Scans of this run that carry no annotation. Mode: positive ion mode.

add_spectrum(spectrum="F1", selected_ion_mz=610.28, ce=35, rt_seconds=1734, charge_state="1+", productMz=np.array([174.13,192.13,195.09,196.18,224.16,236.26,237.30,288.12,322.16,334.15,336.27,337.32,348.27,354.09,365.19,366.30,368.15,369.29,380.35,381.26,386.10,397.19,398.19,404.22,413.15,434.16,436.11,437.17,448.16,449.22,559.98,577.20,578.33,591.32,592.28,593.24]), rel=np.array([260,209,1788,269,264,965,114,103,100,104,149,211,235,135,1224,564,1106,150,148,106,107,10000,2446,131,198,408,1364,301,9927,2439,183,2212,925,251,203,122]))

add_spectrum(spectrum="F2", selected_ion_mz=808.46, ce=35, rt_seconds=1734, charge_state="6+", productMz=np.array([603.00,628.91,634.78,685.14,685.84,696.76,718.47,733.03,733.86,742.02,759.99,761.43,767.29,788.29,790.44,838.46,840.20,840.98,842.61,847.15,848.44,868.92,900.19,903.63,904.43,906.41,919.18,920.03,956.64,963.30,987.50,1012.38,1013.14,1050.61,1120.46,1121.08]), rel=np.array([780,608,356,1119,1300,376,331,827,338,3010,8833,387,862,1012,505,489,475,3210,773,2966,324,556,1807,2556,346,434,4478,605,516,433,703,1334,10000,435,966,1575]))

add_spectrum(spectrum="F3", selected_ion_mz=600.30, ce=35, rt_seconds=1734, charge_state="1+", productMz=np.array([350.18,368.19,384.15,453.21,525.31,582.20]), rel=np.array([369,430,109,10000,107,144]))

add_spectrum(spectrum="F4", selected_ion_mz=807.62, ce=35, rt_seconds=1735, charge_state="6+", productMz=np.array([602.79,628.96,676.40,685.19,685.91,696.41,732.93,741.69,742.37,755.32,759.91,761.30,767.20,790.35,838.07,840.58,842.53,843.19,846.73,847.49,868.67,897.04,899.84,900.51,903.35,904.14,919.05,919.93,956.54,962.91,987.48,1012.86,1120.47,1150.44,1482.53,1483.59]), rel=np.array([351,687,276,1051,323,318,906,1628,703,295,5815,291,721,378,527,2935,679,275,1340,1465,282,462,1216,359,1229,1147,4392,559,371,444,636,10000,2096,356,345,309]))

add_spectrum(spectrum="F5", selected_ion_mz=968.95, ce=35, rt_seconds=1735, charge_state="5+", productMz=np.array([606.05,620.04,628.90,640.93,676.46,677.47,685.29,685.94,727.81,732.71,733.37,741.92,742.96,840.58,841.32,842.37,868.78,1012.75,1050.75,1072.13,1120.16,1120.77,1122.39,1123.48,1143.33,1149.78,1158.00,1158.67,1195.65,1196.32,1233.46,1256.65,1377.73,1482.75,1519.48]), rel=np.array([118,129,268,105,378,189,989,327,111,288,683,2124,157,707,274,114,203,659,110,162,1344,10000,216,171,105,103,698,446,296,199,102,152,115,288,108]))

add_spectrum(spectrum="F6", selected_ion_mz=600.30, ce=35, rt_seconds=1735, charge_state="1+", productMz=np.array([350.26,368.20,384.19,453.23,582.18]), rel=np.array([368,414,133,10000,178]))

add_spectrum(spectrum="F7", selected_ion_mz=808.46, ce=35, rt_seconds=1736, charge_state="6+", productMz=np.array([527.45,602.90,629.11,658.73,685.54,696.38,715.68,733.01,741.97,742.91,755.29,760.03,767.25,767.98,790.53,838.13,840.86,842.71,847.08,848.03,869.15,899.96,900.76,903.58,904.48,906.75,918.71,919.32,956.84,963.19,987.74,1012.44,1013.09,1050.76,1072.64,1120.76]), rel=np.array([437,946,469,401,1324,371,311,849,3042,481,392,7515,842,502,516,573,3210,748,2749,916,601,974,912,2966,685,341,877,4707,417,387,850,2278,10000,588,302,2391]))

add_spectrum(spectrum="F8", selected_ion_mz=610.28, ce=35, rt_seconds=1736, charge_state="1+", productMz=np.array([174.19,192.15,195.10,196.10,224.14,236.17,322.22,334.26,336.21,337.29,348.18,365.23,366.30,368.18,369.25,380.21,397.23,398.23,404.15,413.33,434.20,436.10,437.23,448.17,449.32,577.27,578.25,591.20,592.26]), rel=np.array([365,201,1616,181,315,920,105,111,384,131,251,1334,446,1057,248,174,10000,2556,138,135,299,1279,223,9844,2238,2205,864,216,280]))

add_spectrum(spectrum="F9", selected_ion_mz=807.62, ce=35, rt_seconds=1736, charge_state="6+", productMz=np.array([602.65,628.81,629.45,676.54,685.18,686.14,718.05,733.00,741.70,742.32,759.89,761.38,767.32,787.85,790.86,837.99,840.66,842.53,846.94,848.17,894.45,900.16,903.33,904.05,906.43,919.01,962.83,963.60,980.35,987.52,1012.84,1060.48,1072.69,1120.08,1120.76,1482.49]), rel=np.array([944,419,323,485,1135,343,385,805,2009,800,7661,378,988,376,452,1630,3735,387,1686,471,301,1185,2098,961,394,4812,481,603,318,569,10000,301,410,565,1772,490]))

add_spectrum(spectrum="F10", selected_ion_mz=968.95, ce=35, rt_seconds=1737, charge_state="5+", productMz=np.array([585.24,619.82,631.64,649.81,671.58,676.32,685.30,724.57,733.12,741.94,840.53,847.32,869.32,1012.69,1050.60,1087.95,1114.60,1120.41,1121.55,1158.10,1195.57,1257.21,1369.52,1482.77,1518.67]), rel=np.array([103,170,157,214,108,274,865,106,911,1946,1010,113,230,635,132,231,208,10000,512,1042,444,146,202,303,288]))

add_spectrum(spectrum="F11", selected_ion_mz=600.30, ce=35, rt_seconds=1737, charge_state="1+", productMz=np.array([350.20,368.32,384.23,453.20,582.37]), rel=np.array([417,435,143,10000,155]))

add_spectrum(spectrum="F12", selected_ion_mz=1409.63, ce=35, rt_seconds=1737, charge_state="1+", productMz=np.array([1011.28,1297.00]), rel=np.array([3943,10000]))

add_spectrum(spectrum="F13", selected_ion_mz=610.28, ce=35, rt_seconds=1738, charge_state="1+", productMz=np.array([173.99,192.15,195.22,196.07,224.16,236.13,333.16,336.21,337.27,348.29,354.33,365.18,366.25,368.21,369.21,380.30,397.19,398.31,404.30,413.24,434.18,436.13,437.29,448.18,449.17,559.97,577.23,578.34,591.27,592.23]), rel=np.array([354,320,1741,266,340,837,137,302,123,259,135,1364,523,1050,197,165,10000,2681,232,213,332,1245,255,9658,2207,254,2382,912,274,267]))

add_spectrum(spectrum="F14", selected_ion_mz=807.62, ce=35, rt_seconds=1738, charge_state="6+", productMz=np.array([527.49,602.80,628.89,676.54,685.54,696.22,732.74,733.53,741.71,742.36,759.93,767.42,788.21,790.96,838.01,840.64,842.48,843.27,846.73,847.50,868.65,869.27,897.50,899.88,903.42,904.04,919.18,956.56,963.41,987.55,1012.94,1050.22,1050.97,1072.75,1120.55,1482.65]), rel=np.array([520,347,572,491,1039,304,330,490,1282,1378,6982,1317,329,487,1354,2864,367,361,1975,1401,306,431,370,690,2122,1304,5210,514,526,1185,10000,342,523,344,1912,371]))

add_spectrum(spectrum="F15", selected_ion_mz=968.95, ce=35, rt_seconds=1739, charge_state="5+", productMz=np.array([620.02,628.84,676.42,685.48,724.06,727.86,733.00,741.89,742.95,840.60,868.57,939.33,1012.65,1087.86,1120.48,1121.93,1122.83,1143.29,1157.98,1158.78,1195.69,1196.33,1257.14,1482.70,1518.48]), rel=np.array([148,360,198,864,277,139,811,1667,112,932,124,352,346,108,10000,210,146,140,605,277,278,131,185,255,359]))

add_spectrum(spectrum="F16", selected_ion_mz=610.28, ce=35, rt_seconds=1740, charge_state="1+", productMz=np.array([174.21,192.10,195.12,196.20,224.16,236.24,237.14,242.15,322.21,336.24,337.23,348.16,353.26,365.20,366.26,368.15,369.23,380.15,397.25,398.30,404.29,413.24,434.25,436.11,437.20,448.20,449.21,560.30,577.24,578.24,591.24,592.23]), rel=np.array([310,246,1840,207,290,1001,130,100,119,208,165,239,109,1313,527,1116,292,253,9985,2416,191,226,264,1393,325,10000,2744,152,2534,955,218,367]))

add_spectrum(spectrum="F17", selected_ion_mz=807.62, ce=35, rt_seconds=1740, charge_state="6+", productMz=np.array([602.66,628.86,676.22,685.45,696.59,718.27,733.16,741.97,742.91,759.80,760.67,761.28,767.12,788.10,837.91,840.59,842.56,846.96,848.20,868.92,894.60,897.03,899.88,900.73,903.41,906.65,919.02,920.14,963.28,987.32,988.07,1012.70,1013.45,1050.51,1120.32,1121.09]), rel=np.array([671,447,501,1545,545,551,948,3313,747,10000,456,490,1498,690,737,2153,881,3455,708,872,455,568,1792,509,2825,457,5591,446,889,781,595,9014,3628,584,1530,615]))

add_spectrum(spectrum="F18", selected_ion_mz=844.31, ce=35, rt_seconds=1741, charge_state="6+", productMz=np.array([527.34,628.91,676.29,677.49,685.29,696.37,732.92,741.90,752.84,772.39,790.39,791.00,810.62,814.49,872.16,877.82,895.26,896.42,903.49,910.33,911.01,923.57,947.32,951.57,972.81,987.38,991.84,993.05,1015.73,1071.91,1072.56,1085.48,1123.05,1193.14,1193.86,1482.50]), rel=np.array([384,636,655,480,1658,351,703,4429,493,419,526,933,376,9189,352,2272,10000,500,2607,573,1283,1050,358,1581,2390,1017,4822,471,490,605,1061,9912,447,785,626,871]))

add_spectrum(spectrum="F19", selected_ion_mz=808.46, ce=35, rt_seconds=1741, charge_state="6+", productMz=np.array([602.89,628.98,677.11,685.47,696.47,715.39,733.17,741.83,742.53,759.46,760.12,761.76,767.36,788.11,790.48,838.11,840.80,842.30,843.15,847.04,848.02,868.85,897.14,900.20,903.56,904.41,918.74,919.37,963.20,987.64,1012.41,1013.14,1050.60,1072.57,1120.60,1121.28]), rel=np.array([750,793,525,1750,448,318,1046,2435,1332,1096,10000,452,1298,518,671,829,4453,406,504,3374,819,733,373,1478,2827,510,884,4666,361,807,1985,9946,548,338,1965,674]))

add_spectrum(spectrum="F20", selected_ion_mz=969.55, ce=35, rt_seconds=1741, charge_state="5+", productMz=np.array([619.89,628.84,676.64,685.43,733.01,741.95,840.68,868.71,869.34,1012.63,1013.39,1071.94,1088.27,1119.84,1120.61,1122.94,1157.74,1158.47,1161.10,1195.86,1369.75,1482.70,1518.13,1518.97]), rel=np.array([190,175,329,773,656,1925,740,155,119,510,167,166,116,196,10000,126,210,729,110,252,119,168,102,150]))

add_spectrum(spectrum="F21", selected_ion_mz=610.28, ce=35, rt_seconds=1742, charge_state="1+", productMz=np.array([174.21,192.15,195.11,196.17,224.19,236.14,288.21,322.20,336.17,337.14,348.29,349.26,353.24,354.29,365.20,366.24,367.54,368.29,369.34,380.20,397.17,398.27,404.24,413.31,434.22,436.11,437.17,448.16,449.18,560.21,577.23,578.23,591.32,592.30]), rel=np.array([301,172,1858,169,244,776,105,144,263,174,217,112,112,176,1477,535,134,990,175,274,9502,2588,157,244,336,1403,299,10000,2487,124,2446,919,196,275]))

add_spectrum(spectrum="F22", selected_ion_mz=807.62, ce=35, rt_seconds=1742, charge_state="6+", productMz=np.array([602.76,620.05,628.85,658.62,676.43,685.26,685.97,696.37,727.83,732.73,741.99,759.87,761.46,767.24,790.45,840.68,842.67,846.91,847.98,868.88,894.59,899.92,903.49,904.34,919.11,956.49,963.17,987.69,1006.79,1012.78,1013.67,1050.43,1072.36,1076.62,1120.40,1369.65]), rel=np.array([937,339,998,482,479,1117,434,477,455,419,2786,6494,481,1246,510,3179,436,2891,407,463,330,1437,2600,458,4617,477,606,659,345,10000,1340,850,663,332,2405,332]))

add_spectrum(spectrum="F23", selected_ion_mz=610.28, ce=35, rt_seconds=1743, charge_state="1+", productMz=np.array([174.17,192.15,195.10,196.18,215.24,224.15,236.26,242.25,322.13,333.25,336.24,337.28,348.19,365.23,366.32,368.12,369.25,380.14,397.20,398.30,404.20,413.24,434.16,435.50,436.21,437.18,448.20,449.31,560.15,577.20,578.28,591.21,592.25,593.24]), rel=np.array([282,241,1648,107,110,279,882,114,121,114,263,144,188,1246,437,1219,239,221,10000,2223,197,158,300,166,1312,217,9951,2354,112,2517,705,157,265,106]))

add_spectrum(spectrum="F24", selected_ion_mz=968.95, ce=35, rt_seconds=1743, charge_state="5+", productMz=np.array([593.39,619.83,628.54,671.31,676.38,685.26,686.06,727.97,732.94,733.85,741.73,742.33,840.67,842.36,868.99,903.64,935.82,1012.90,1050.58,1088.09,1103.55,1114.65,1119.92,1120.65,1122.23,1123.04,1157.71,1158.39,1195.82,1256.54,1482.62,1518.50]), rel=np.array([104,109,125,114,268,553,131,117,614,127,1318,524,740,134,263,177,102,532,206,122,134,156,249,10000,209,148,236,763,360,152,235,117]))

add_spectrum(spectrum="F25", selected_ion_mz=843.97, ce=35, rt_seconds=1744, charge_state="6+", productMz=np.array([602.82,619.89,628.83,676.08,677.25,685.40,696.34,715.21,733.00,741.94,742.95,790.70,813.89,814.56,877.45,878.17,895.27,896.95,903.50,904.45,910.72,923.61,951.75,972.82,973.64,987.52,991.91,1015.67,1029.17,1072.42,1073.56,1085.68,1123.25,1193.19,1193.93,1482.68]), rel=np.array([759,750,511,471,1026,2673,605,723,1053,4414,620,453,681,8716,1727,1499,9946,594,3088,460,1534,1554,1958,2054,450,1006,7056,554,718,1930,452,10000,768,1179,506,892]))

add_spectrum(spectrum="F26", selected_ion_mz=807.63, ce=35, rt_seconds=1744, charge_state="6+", productMz=np.array([527.05,564.98,602.73,619.87,628.66,676.55,685.24,685.98,732.81,741.72,742.38,759.88,760.89,767.09,767.72,838.11,840.70,842.22,843.12,847.08,848.12,868.81,900.08,903.47,904.39,918.90,919.71,947.26,963.17,987.53,1012.95,1050.22,1120.65,1369.57,1482.76,1483.69]), rel=np.array([294,318,494,322,303,475,1012,412,634,1763,1578,6484,464,390,542,514,2729,477,370,2568,367,775,1372,2217,533,3452,1188,294,480,677,10000,542,2585,361,610,362]))

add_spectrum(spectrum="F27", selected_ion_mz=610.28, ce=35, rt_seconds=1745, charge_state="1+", productMz=np.array([174.02,192.13,195.07,196.19,215.25,224.12,236.21,322.19,333.19,334.24,336.24,337.23,348.20,353.13,354.20,365.19,366.26,368.15,369.26,380.27,397.19,398.22,404.31,413.25,434.07,435.73,436.34,437.20,448.20,449.19,560.33,577.20,578.29,591.30,592.26]), rel=np.array([325,283,1846,187,143,305,955,112,120,109,333,192,230,143,111,1465,487,1122,181,172,9751,2462,140,179,298,309,773,202,10000,2499,177,2283,702,234,255]))

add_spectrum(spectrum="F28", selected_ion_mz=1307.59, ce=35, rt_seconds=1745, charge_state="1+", productMz=np.array([1266.65]), rel=np.array([10000]))

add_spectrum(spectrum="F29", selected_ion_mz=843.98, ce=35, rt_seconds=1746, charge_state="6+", productMz=np.array([602.75,628.69,676.33,677.25,685.18,715.20,733.00,741.74,742.37,790.67,810.18,814.45,873.78,877.59,889.16,895.13,895.87,903.49,910.69,923.46,947.31,951.72,972.62,979.91,987.48,991.81,1029.26,1052.98,1072.38,1085.43,1086.28,1123.20,1193.16,1193.78,1369.58,1482.45]), rel=np.array([642,547,706,461,1031,654,1328,3418,1603,850,840,10000,432,3181,435,8643,1732,1820,1433,1504,461,1608,2078,542,909,6196,976,432,1433,9985,1429,768,1381,460,420,497]))

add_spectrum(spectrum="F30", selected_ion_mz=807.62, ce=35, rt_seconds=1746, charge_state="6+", productMz=np.array([602.83,628.90,635.14,676.40,685.33,718.72,729.51,733.13,741.97,742.75,759.93,760.96,767.73,788.03,790.44,838.22,840.70,842.53,847.07,869.16,900.03,903.59,904.49,919.00,919.83,956.86,963.40,987.68,1012.68,1013.37,1050.27,1051.10,1072.52,1120.33,1120.94,1482.63]), rel=np.array([643,580,479,723,1915,400,459,728,3567,681,10000,413,558,1096,504,1087,3687,914,4883,471,1678,3076,684,5615,667,582,498,706,9922,4197,436,471,562,2206,1168,587]))

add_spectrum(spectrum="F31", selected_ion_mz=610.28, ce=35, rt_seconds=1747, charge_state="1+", productMz=np.array([174.10,192.20,195.13,196.24,224.11,236.19,237.24,322.01,333.29,336.21,337.24,348.21,354.30,365.25,366.34,368.16,369.23,380.20,381.15,397.23,398.31,404.23,413.24,434.11,435.24,436.12,437.12,448.18,449.22,560.19,577.23,578.26,591.18,592.27]), rel=np.array([343,203,1765,241,336,898,150,118,140,195,133,186,145,1310,435,1054,247,121,139,9302,2615,178,270,335,180,1294,251,10000,2400,157,2500,773,206,326]))

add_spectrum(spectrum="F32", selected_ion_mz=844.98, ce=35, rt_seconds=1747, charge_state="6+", productMz=np.array([602.69,629.09,676.50,677.49,685.43,696.73,715.52,733.11,734.02,741.95,742.78,790.89,791.67,814.58,816.07,877.55,878.18,895.42,903.28,904.00,910.65,911.47,923.67,951.67,972.85,973.62,987.61,991.29,992.02,1072.35,1073.09,1085.18,1085.89,1123.10,1193.38,1194.20]), rel=np.array([615,572,556,440,2098,442,389,870,417,3823,761,696,520,7280,448,836,844,10000,1099,1271,790,399,1104,931,1462,388,483,579,5068,751,427,1517,8169,480,1550,429]))

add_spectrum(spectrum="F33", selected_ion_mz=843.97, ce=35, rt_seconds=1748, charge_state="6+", productMz=np.array([602.68,628.68,659.21,671.74,676.21,677.46,685.24,685.89,715.50,733.17,741.99,742.90,791.18,814.48,815.31,877.77,894.70,895.35,896.29,903.53,904.45,910.76,923.64,951.61,952.41,972.75,987.59,991.62,992.28,1060.68,1072.30,1085.46,1086.11,1193.37,1194.18,1482.67]), rel=np.array([402,572,416,550,515,523,1743,895,931,1161,3948,667,548,10000,525,2028,1288,9360,777,2211,923,1489,1432,1504,678,2083,1403,3564,3340,388,882,5649,4705,1643,587,624]))

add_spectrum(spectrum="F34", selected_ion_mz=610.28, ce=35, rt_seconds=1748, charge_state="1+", productMz=np.array([174.14,192.28,195.12,196.20,224.18,236.12,288.20,322.30,333.29,336.12,337.24,348.28,353.22,365.27,366.29,368.19,369.21,380.24,397.22,398.21,404.16,413.30,434.18,435.37,436.12,437.22,448.16,449.19,560.19,577.28,578.36,591.33,592.29]), rel=np.array([339,180,1937,189,345,1044,111,127,129,237,190,201,107,1461,464,1205,159,153,9946,2168,243,246,267,157,1309,240,10000,2136,149,2452,997,286,223]))

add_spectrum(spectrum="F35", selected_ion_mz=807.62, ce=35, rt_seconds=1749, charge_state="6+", productMz=np.array([603.01,628.65,658.67,685.26,686.01,696.50,717.92,733.47,741.68,742.36,759.83,767.42,788.26,838.23,840.67,842.55,847.11,848.07,869.00,897.19,900.02,903.46,904.14,906.74,919.05,919.99,963.13,980.51,987.41,988.21,1012.89,1050.43,1073.26,1120.56,1369.36,1482.65]), rel=np.array([531,381,331,1030,541,632,436,529,1305,1566,7256,1368,567,604,2703,474,2778,391,580,620,669,1792,514,627,3794,511,319,490,366,315,10000,414,488,1891,321,417]))

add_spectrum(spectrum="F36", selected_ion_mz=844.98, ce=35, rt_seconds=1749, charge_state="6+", productMz=np.array([602.84,628.65,676.71,677.67,685.44,686.38,715.58,733.03,734.01,741.97,742.89,813.99,814.76,877.92,895.10,895.76,903.31,903.94,910.70,911.31,923.49,924.40,951.78,972.80,987.36,988.19,991.78,992.49,1029.55,1072.28,1073.18,1085.75,1086.65,1192.87,1193.71,1482.64]), rel=np.array([774,564,651,634,2554,668,988,751,724,3792,654,793,7593,3206,5156,4131,1255,1421,836,629,1548,857,1979,2891,541,798,4487,2000,795,1324,677,10000,989,961,1718,602]))

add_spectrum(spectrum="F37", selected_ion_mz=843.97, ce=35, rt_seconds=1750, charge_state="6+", productMz=np.array([602.67,628.99,662.48,676.63,685.33,715.72,729.81,733.08,734.00,741.90,772.11,791.13,810.63,814.49,877.64,895.24,896.33,903.51,910.63,923.37,947.33,951.59,972.78,987.40,988.05,991.82,1015.68,1072.30,1073.25,1085.02,1085.80,1122.77,1185.68,1192.81,1193.43,1482.65]), rel=np.array([781,1172,500,548,3035,580,454,1231,563,4563,487,561,870,9097,2678,10000,535,2537,880,1598,520,1769,2050,623,583,6880,521,1173,980,1481,9478,610,604,479,1588,532]))

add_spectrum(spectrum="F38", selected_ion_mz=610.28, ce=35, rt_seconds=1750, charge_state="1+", productMz=np.array([174.18,192.20,195.10,196.10,204.29,215.20,224.21,236.12,237.16,242.23,333.18,334.32,336.26,337.25,348.21,354.29,365.22,366.32,368.22,369.27,380.26,397.21,398.35,404.17,413.37,434.28,436.10,437.20,448.18,449.25,548.22,560.22,577.22,578.26,591.30,592.26]), rel=np.array([296,195,1677,161,101,150,350,977,134,127,119,125,205,115,119,181,1543,434,1214,190,236,9385,2279,145,189,226,1259,244,10000,2131,117,154,2173,724,241,246]))

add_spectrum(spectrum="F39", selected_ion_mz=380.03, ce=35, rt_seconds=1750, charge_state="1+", productMz=np.array([310.10,311.18,312.00]), rel=np.array([1294,4832,10000]))

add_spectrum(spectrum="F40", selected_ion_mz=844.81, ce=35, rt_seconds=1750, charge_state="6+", productMz=np.array([602.86,628.72,676.31,677.66,685.18,685.97,696.49,715.41,733.07,742.10,790.63,810.43,814.51,877.79,891.17,895.38,896.55,903.65,910.68,923.12,923.78,951.71,972.38,973.09,987.64,991.27,992.02,992.96,1029.67,1072.55,1085.57,1086.35,1123.20,1193.24,1193.98,1482.61]), rel=np.array([552,608,692,595,1740,1771,760,1048,1819,5459,439,742,9453,3132,492,9087,870,2280,1665,420,1354,1465,623,1917,867,609,5757,703,751,1246,10000,2333,833,1285,619,475]))

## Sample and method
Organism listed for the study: Spinacia oleracea
Mass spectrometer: LTQ-FT (Thermo Fisher Scientific)
This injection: treatment: UV cut film; tissue: leaf; cultivar: Kanaji
